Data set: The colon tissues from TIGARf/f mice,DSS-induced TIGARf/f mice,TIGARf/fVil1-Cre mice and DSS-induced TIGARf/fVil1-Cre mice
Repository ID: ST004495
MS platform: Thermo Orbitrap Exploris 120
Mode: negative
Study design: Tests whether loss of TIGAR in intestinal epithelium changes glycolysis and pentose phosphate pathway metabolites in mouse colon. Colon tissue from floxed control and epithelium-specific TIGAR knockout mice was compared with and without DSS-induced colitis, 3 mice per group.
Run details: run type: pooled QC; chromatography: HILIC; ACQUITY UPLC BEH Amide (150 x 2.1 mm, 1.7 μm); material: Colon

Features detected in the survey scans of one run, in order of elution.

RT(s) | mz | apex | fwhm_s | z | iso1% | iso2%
324 | 232.975 | 1.1e5 | 29 | 1 | 7 | -
324 | 291.989 | 6.4e4 | 27 | - | - | -
324 | 218.999 | 4.2e4 | 28 | - | - | -
324 | 220.996 | 1.3e5 | 30 | - | - | -
324 | 162.940 | 5.2e4 | 16 | - | - | -
325 | 216.992 | 3.6e4 | 16 | - | - | -
326 | 335.060 | 6.2e4 | 5 | 1 | 12 | -
326 | 203.056 | 1.1e5 | 4 | 1 | 8 | -
326 | 311.098 | 4.6e4 | 5 | - | - | -
326 | 320.099 | 4.0e4 | 4 | - | - | -
326 | 155.035 | 3.1e4 | 5 | - | - | -
326 | 181.072 | 2.2e4 | 3 | - | - | -
327 | 162.982 | 7.6e4 | 32 | - | - | -
327 | 167.013 | 5.9e4 | 3 | - | - | -
327 | 323.099 | 5.4e4 | 4 | - | - | -
327 | 233.943 | 3.1e4 | 7 | - | - | -
327 | 183.027 | 2.4e5 | 5 | 1 | 7 | -
327 | 186.002 | 1.5e5 | 5 | - | - | -
327 | 259.013 | 4.6e4 | 5 | - | - | -
327 | 231.946 | 4.4e4 | 7 | - | - | -
327 | 225.037 | 3.2e4 | 6 | - | - | -
327 | 199.002 | 2.4e4 | 5 | - | - | -
328 | 266.115 | 7.6e4 | 3 | - | - | -
328 | 157.062 | 5.2e4 | 2 | - | - | -
328 | 184.073 | 4.5e4 | 2 | - | - | -
328 | 269.050 | 2.6e4 | 2 | - | - | -
329 | 154.037 | 1.7e5 | 5 | 1 | 5 | -
329 | 160.062 | 1.1e5 | 3 | - | - | -
329 | 245.039 | 4.0e4 | 2 | - | - | -
330 | 214.008 | 9.7e4 | 4 | - | - | -
330 | 171.002 | 3.2e4 | 5 | - | - | -
330 | 229.008 | 1.2e5 | 5 | 1 | 6 | -
330 | 226.033 | 2.4e4 | 4 | - | - | -
330 | 195.008 | 3.8e4 | 2 | - | - | -
331 | 309.119 | 2.2e4 | 2 | - | - | -
331 | 236.078 | 5.8e4 | 4 | - | - | -
331 | 162.042 | 2.4e4 | 13 | - | - | -
332 | 251.071 | 2.1e5 | 3 | 1 | 9 | -
332 | 299.073 | 7.6e4 | 4 | - | - | -
332 | 272.054 | 5.7e4 | 4 | - | - | -
332 | 253.059 | 9.6e4 | 3 | - | - | -
332 | 164.021 | 6.9e4 | 3 | - | - | -
332 | 226.049 | 3.9e4 | 2 | - | - | -
332 | 193.087 | 3.3e4 | 60 | - | - | -
332 | 244.044 | 3.2e4 | 3 | - | - | -
332 | 215.033 | 3.0e4 | 3 | - | - | -
333 | 172.958 | 1.3e5 | 27 | - | - | -
333 | 154.947 | 1.2e5 | 27 | - | - | -
333 | 232.925 | 6.1e4 | 16 | - | - | -
333 | 166.062 | 2.6e4 | 3 | - | - | -
333 | 398.123 | 2.5e4 | 16 | - | - | -
333 | 256.961 | 2.4e4 | 15 | - | - | -
333 | 375.069 | 2.4e4 | 3 | - | - | -
333 | 260.998 | 2.1e4 | 3 | - | - | -
333 | 172.982 | 2.1e4 | 3 | - | - | -
334 | 392.080 | 2.3e5 | 2 | 1 | 15 | -
334 | 186.041 | 6.6e4 | 5 | - | - | -
334 | 223.072 | 5.9e4 | 30 | 1 | 15 | -
334 | 183.016 | 4.4e4 | 2 | - | - | -
334 | 358.014 | 3.2e4 | 2 | - | - | -
334 | 363.104 | 3.1e4 | 2 | - | - | -
334 | 360.011 | 2.6e4 | 2 | - | - | -
334 | 281.108 | 2.4e4 | 5 | - | - | -
334 | 278.987 | 2.2e4 | 20 | - | - | -
334 | 176.072 | 2.1e4 | 33 | - | - | -
334 | 176.020 | 2.1e4 | 4 | - | - | -
334 | 204.078 | 1.7e5 | 20 | 1 | 12 | -
334 | 249.150 | 1.2e5 | 6 | 1 | 14 | -
334 | 216.088 | 1.2e5 | 2 | - | - | -
334 | 234.098 | 1.1e5 | 3 | - | - | -
334 | 203.094 | 9.7e4 | 3 | - | - | -
334 | 188.056 | 8.6e4 | 2 | - | - | -
334 | 182.046 | 6.7e4 | 2 | - | - | -
334 | 242.067 | 6.1e4 | 2 | - | - | -
334 | 202.072 | 4.2e4 | 3 | - | - | -
334 | 233.067 | 3.9e4 | 3 | - | - | -
334 | 158.046 | 3.6e4 | 3 | - | - | -
334 | 176.960 | 3.4e4 | 3 | - | - | -
334 | 178.984 | 3.2e4 | 20 | - | - | -
334 | 160.912 | 2.9e4 | 8 | - | - | -
334 | 152.036 | 2.9e4 | 3 | - | - | -
334 | 156.067 | 2.9e4 | 3 | - | - | -
334 | 350.139 | 2.8e4 | 17 | 1 | 31 | -
334 | 188.083 | 2.7e4 | 2 | - | - | -
334 | 218.067 | 2.6e4 | 2 | - | - | -
334 | 194.989 | 2.6e4 | 32 | - | - | -
334 | 186.077 | 2.5e4 | 2 | - | - | -
334 | 196.025 | 2.4e4 | 23 | - | - | -
334 | 152.072 | 2.3e4 | 2 | - | - | -
334 | 156.030 | 2.2e4 | 5 | - | - | -
334 | 251.097 | 2.2e4 | 5 | - | - | -
334 | 273.150 | 2.1e4 | 29 | - | - | -
335 | 263.097 | 2.2e5 | 2 | 1 | 13 | -
335 | 233.087 | 1.7e5 | 2 | - | - | -
335 | 294.987 | 1.1e5 | 2 | - | - | -
335 | 197.093 | 9.8e4 | 2 | - | - | -
335 | 179.056 | 6.9e4 | 4 | - | - | -
335 | 223.028 | 6.8e4 | 7 | - | - | -
335 | 192.955 | 5.9e4 | 3 | - | - | -
335 | 242.103 | 5.3e4 | 2 | - | - | -
